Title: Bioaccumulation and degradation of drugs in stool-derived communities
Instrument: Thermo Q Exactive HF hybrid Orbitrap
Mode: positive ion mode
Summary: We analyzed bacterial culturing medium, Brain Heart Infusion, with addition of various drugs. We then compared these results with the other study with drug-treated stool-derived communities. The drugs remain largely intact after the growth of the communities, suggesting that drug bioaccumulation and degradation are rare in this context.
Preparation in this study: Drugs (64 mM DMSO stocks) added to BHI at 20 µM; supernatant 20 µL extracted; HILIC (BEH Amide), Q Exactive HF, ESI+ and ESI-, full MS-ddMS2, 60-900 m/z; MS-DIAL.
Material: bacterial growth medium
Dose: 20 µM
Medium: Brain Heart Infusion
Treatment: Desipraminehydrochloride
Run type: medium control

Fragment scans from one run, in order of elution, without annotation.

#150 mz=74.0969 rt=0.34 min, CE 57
72.527:3 74.097:100

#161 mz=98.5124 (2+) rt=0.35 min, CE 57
55.935:33 56.943:100 57.935:12 71.688:4 72.938:79 87.004:29 90.948:32 96.009:5 104.928:6 108.958:7 113.964:20 125.536:5 131.974:13 196.071:4

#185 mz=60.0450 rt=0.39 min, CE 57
60.045:100 60.081:2

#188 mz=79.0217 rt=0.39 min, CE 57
59.967:1 61.011:24 62.019:7 62.991:3 63.998:100 79.022:96

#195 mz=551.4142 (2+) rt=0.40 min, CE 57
81.070:36 85.102:29 90.948:29 95.086:46 109.101:26 146.974:32 164.985:78 267.268:40 313.274:51 341.305:100 357.209:41 413.235:44 431.245:28 505.282:32

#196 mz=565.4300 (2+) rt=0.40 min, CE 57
81.070:31 95.086:47 164.985:55 267.268:35 341.305:100 357.209:42 375.221:22 386.276:31 399.722:25 400.222:28 413.234:44 431.245:29 487.272:24 505.283:37

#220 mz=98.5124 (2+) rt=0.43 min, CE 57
54.547:7 55.935:32 56.943:100 57.935:8 59.708:8 70.066:10 72.938:79 87.005:16 90.948:15 113.964:23 131.975:10 162.218:8 189.269:8 196.381:7

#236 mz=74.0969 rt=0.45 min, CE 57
56.050:1 57.070:1 74.097:100

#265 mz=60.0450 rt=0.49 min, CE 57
60.045:100 60.081:1

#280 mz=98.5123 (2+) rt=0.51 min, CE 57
55.055:16 55.935:36 56.943:100 57.935:11 70.066:24 70.970:6 72.938:100 81.679:6 87.005:22 90.948:37 108.959:7 113.964:17 131.975:12 158.174:7

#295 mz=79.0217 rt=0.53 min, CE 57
61.011:24 62.019:7 62.990:4 63.998:100 79.022:95

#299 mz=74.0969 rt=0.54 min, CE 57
56.050:2 57.034:1 57.070:1 74.097:100

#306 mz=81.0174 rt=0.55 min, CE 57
63.007:23 64.015:7 64.986:4 65.994:100 81.017:95

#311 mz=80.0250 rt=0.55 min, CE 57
61.011:1 62.011:10 62.015:27 62.990:2 63.018:3 63.022:8 63.998:61 64.998:41 65.002:50 80.021:22 80.025:100

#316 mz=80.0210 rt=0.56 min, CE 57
61.011:1 62.011:11 62.015:27 62.990:3 63.018:3 63.022:9 63.998:66 64.998:46 65.002:57 80.021:22 80.025:100

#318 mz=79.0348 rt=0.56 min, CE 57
61.011:23 62.019:7 62.990:4 63.998:100

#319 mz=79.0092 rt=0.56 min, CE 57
61.011:22 62.019:7 62.990:4 63.998:100

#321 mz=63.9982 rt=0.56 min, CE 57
51.240:1 58.210:1 59.967:8 63.998:100

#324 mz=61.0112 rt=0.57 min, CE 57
58.996:1 61.011:100

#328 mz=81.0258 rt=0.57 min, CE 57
63.007:23 64.015:8 64.986:4 65.994:100

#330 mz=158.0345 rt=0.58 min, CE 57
61.011:6 62.015:4 63.998:28 64.998:6 65.002:7 79.022:100 80.021:17 80.025:68 94.066:3 95.050:4 112.112:2 140.053:5 140.107:2 141.001:2

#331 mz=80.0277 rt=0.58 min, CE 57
61.011:1 62.011:11 62.015:28 62.990:3 63.018:4 63.022:8 63.998:67 64.998:46 65.002:58 80.025:100

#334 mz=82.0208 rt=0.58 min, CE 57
62.015:1 64.010:25 64.986:2 65.018:7 65.994:58 66.997:47 82.021:100

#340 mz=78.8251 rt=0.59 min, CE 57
61.011:21 62.019:7 62.990:4 63.998:100

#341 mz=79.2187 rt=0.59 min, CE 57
61.011:23 62.019:7 62.991:4 63.998:100

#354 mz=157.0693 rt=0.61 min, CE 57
61.011:5 62.019:2 63.998:21 79.022:100

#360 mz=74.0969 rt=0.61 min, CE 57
56.050:1 57.070:1 74.097:100

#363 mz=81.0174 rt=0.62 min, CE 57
61.011:1 63.007:23 64.015:7 64.986:4 65.994:100 81.017:87

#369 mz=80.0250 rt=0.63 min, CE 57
61.011:1 62.011:10 62.015:27 62.991:3 63.018:3 63.022:8 63.998:65 64.998:45 65.002:56 80.025:100

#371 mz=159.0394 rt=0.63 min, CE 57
61.011:4 62.019:2 63.007:5 63.998:19 65.994:22 79.022:100 81.017:100 84.003:1 100.922:1 105.129:1 107.852:1 122.989:1 144.912:2 156.056:1

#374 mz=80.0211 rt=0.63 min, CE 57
61.011:1 62.011:15 62.015:42 62.991:4 63.018:5 63.022:13 63.998:100 64.998:68 65.002:84 80.021:38

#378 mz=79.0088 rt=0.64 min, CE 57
61.011:23 62.019:8 62.991:4 63.998:100

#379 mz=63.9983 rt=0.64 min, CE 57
53.878:2 56.083:2 56.164:2 59.967:9 63.998:100

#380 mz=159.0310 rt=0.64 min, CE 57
61.011:6 63.007:6 63.998:24 65.994:23 79.022:100 81.017:100 111.034:2

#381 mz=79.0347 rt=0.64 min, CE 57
61.011:22 62.019:7 62.991:4 63.998:100

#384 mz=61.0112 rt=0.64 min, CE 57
56.194:1 58.995:1 61.011:100

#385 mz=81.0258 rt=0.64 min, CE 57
61.011:1 63.007:24 64.015:7 64.986:4 65.994:100

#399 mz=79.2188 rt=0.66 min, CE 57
61.011:22 62.019:7 62.990:4 63.998:100

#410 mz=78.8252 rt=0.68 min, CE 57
61.011:22 62.019:7 62.991:4 63.998:100

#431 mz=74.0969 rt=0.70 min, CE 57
56.050:1 57.070:1 74.097:100

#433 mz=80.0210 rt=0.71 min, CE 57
61.011:2 62.011:17 62.015:43 62.990:4 63.018:4 63.022:12 63.998:100 64.998:66 65.002:86 80.021:40

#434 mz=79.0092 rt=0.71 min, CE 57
61.011:23 62.019:8 62.991:4 63.998:100

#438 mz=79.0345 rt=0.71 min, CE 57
61.011:23 62.019:7 62.990:4 63.998:100

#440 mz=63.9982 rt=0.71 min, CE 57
51.598:2 59.936:2 59.967:8 62.472:1 63.998:100

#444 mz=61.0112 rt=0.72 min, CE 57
50.274:1 50.754:1 61.011:100

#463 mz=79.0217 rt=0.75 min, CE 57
61.011:22 62.019:7 62.990:4 63.998:100 79.022:92

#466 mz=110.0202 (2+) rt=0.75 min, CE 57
58.071:40 65.039:23 67.042:41 80.050:16 82.065:49 82.070:17 87.005:84 90.948:8 92.050:15 100.081:100 104.924:8 112.039:13 113.963:34 131.974:33

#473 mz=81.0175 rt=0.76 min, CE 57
61.011:1 63.007:24 64.015:6 64.986:4 65.994:100 81.017:99

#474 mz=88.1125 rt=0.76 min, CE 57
70.066:9 71.050:14 88.113:100

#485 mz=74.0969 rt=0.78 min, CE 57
56.050:1 57.071:1 74.097:100

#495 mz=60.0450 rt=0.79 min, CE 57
55.933:1 60.045:100

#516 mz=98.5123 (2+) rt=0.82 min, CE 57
55.055:17 55.935:31 56.050:31 56.943:85 57.046:10 67.013:10 69.734:10 70.066:15 72.938:100 81.443:10 87.004:25 90.948:54 135.779:10

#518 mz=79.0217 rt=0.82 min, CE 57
61.011:23 62.019:8 62.990:4 63.998:100 79.022:90

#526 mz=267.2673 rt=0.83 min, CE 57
57.058:3 72.081:100 192.081:2 193.089:7 194.096:1 208.112:7 236.144:3

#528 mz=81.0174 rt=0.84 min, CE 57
63.007:25 64.015:7 64.986:3 65.994:100 81.017:98

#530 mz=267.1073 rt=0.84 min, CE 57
56.050:3 57.058:6 72.081:100 167.073:2 180.081:2 192.081:5 193.089:15 194.097:3 208.112:7 236.144:3

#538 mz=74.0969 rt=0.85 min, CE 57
56.050:1 57.070:1 74.097:100

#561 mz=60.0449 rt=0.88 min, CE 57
60.045:100 60.081:3

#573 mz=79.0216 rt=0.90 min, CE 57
61.011:22 62.019:7 62.990:4 63.998:100 79.022:92

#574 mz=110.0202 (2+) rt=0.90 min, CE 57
65.615:10 72.938:15 78.000:13 82.065:25 83.794:9 87.004:100 93.588:13 96.010:23 100.081:23 101.340:11 104.922:11 113.964:39 131.974:27 156.977:9

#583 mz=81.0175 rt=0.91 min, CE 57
61.011:1 63.007:25 64.015:7 64.986:4 65.994:100 81.018:100

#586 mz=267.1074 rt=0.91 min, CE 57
56.050:1 57.058:4 72.081:100 192.081:2 193.089:7 194.097:1 208.112:8 236.144:2

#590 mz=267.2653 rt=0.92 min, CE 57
56.050:1 57.058:4 72.081:100 192.081:2 193.089:6 194.097:1 208.112:8 236.143:3

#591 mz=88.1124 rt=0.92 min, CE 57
70.066:6 88.112:100

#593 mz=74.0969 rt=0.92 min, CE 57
56.050:1 57.071:1 74.097:100

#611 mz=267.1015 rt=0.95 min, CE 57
56.050:1 57.058:2 72.081:100 192.081:2 193.089:6 194.096:1 208.112:7 236.143:3

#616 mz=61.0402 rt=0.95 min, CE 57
61.011:4 61.040:100

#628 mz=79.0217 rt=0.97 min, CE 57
61.011:24 62.019:8 62.991:4 63.998:100 79.022:91

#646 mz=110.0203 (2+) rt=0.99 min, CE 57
72.938:14 82.066:17 87.005:100 90.314:9 96.010:15 100.081:11 113.964:34 131.974:25 134.383:10 159.086:10

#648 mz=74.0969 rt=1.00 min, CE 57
56.050:1 57.034:1 57.071:2 74.097:100

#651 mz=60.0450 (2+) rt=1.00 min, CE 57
51.319:1 60.045:100 99.386:1 111.143:1

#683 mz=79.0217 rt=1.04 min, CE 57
61.011:23 62.019:7 62.991:4 63.998:100 79.022:95

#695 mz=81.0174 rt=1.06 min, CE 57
61.011:1 63.007:24 64.015:7 64.986:3 65.994:95 81.017:100

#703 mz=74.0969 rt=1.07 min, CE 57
56.050:1 57.034:1 57.070:1 74.097:100

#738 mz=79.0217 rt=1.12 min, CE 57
61.011:23 62.019:8 62.990:4 63.998:100 79.022:93

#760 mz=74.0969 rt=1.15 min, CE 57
56.050:1 57.034:1 57.070:1 74.097:100

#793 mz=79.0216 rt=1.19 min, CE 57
61.011:23 62.019:7 62.991:4 63.998:100 79.022:94

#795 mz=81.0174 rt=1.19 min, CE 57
63.007:24 64.015:8 64.986:4 65.994:100 81.017:94

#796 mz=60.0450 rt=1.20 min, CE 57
51.056:1 60.045:100

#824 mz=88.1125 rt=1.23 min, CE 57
60.082:3 70.066:6 88.113:100

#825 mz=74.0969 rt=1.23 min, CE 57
56.050:1 57.034:1 57.070:2 74.097:100

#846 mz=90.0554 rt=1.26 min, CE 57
59.441:53 59.632:61 60.817:49 72.082:59 90.056:100

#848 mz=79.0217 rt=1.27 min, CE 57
61.011:24 62.019:7 62.991:4 63.998:100 79.022:92

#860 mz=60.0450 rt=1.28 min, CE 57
60.045:100 60.081:3

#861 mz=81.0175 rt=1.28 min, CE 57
63.007:24 64.015:8 64.986:4 65.994:100 81.018:95

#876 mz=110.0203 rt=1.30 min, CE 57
67.026:22 69.045:23 72.938:21 83.994:23 87.005:100 97.882:20

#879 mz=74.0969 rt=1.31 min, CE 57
56.050:1 57.070:2 74.097:100

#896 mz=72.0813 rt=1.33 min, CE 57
53.039:5 55.055:100 56.050:11 57.058:45 72.081:76

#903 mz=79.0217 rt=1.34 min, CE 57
61.011:22 62.019:7 62.990:3 63.998:100 79.022:94

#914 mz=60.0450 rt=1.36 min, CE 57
60.045:100 60.081:3

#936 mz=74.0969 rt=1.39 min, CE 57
56.050:1 57.034:1 57.070:2 74.097:100
